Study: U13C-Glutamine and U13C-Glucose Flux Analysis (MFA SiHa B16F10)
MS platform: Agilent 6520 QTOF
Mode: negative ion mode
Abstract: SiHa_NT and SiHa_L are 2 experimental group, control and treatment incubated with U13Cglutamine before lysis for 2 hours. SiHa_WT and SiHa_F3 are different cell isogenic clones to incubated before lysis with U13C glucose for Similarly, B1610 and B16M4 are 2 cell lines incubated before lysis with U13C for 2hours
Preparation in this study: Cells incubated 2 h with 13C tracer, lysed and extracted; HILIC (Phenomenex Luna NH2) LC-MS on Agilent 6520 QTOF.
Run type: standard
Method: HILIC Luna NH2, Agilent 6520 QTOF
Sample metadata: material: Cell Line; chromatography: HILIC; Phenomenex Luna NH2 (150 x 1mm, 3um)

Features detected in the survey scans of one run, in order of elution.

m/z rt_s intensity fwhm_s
556.338 558 9.4e2 16
431.837 559 2.0e3 20
617.338 559 1.1e3 9
494.965 559 1.1e3 30
588.269 559 1.0e3 6
351.225 560 1.9e3 6
331.104 560 1.1e3 15
470.256 560 1.0e3 6
381.240 560 1.0e3 9
434.974 560 9.5e2 55
408.280 561 1.5e3 7
684.171 561 1.1e3 16
583.323 561 1.1e3 9
499.303 562 2.2e3 97
481.291 562 1.7e3 26
523.319 562 1.6e3 39
455.265 562 1.2e3 12
463.283 562 1.1e3 8
526.320 562 1.1e3 9
527.291 562 1.1e3 4
342.171 563 1.7e3 92
429.251 563 1.3e3 10
557.228 563 1.1e3 20
439.120 563 1.1e3 7
338.892 563 1.1e3 6
384.845 563 9.9e2 9
249.038 563 9.6e2 43
449.292 564 1.7e3 146
414.826 564 1.7e3 12
484.290 564 1.3e3 16
521.305 565 1.1e3 15
482.276 565 1.1e3 11
512.298 565 1.1e3 38
177.041 565 1.0e3 28
468.248 565 9.7e2 14
346.017 566 1.7e3 60
295.891 566 1.5e3 88
256.086 566 1.5e3 88
570.223 566 1.1e3 19
551.316 566 1.1e3 7
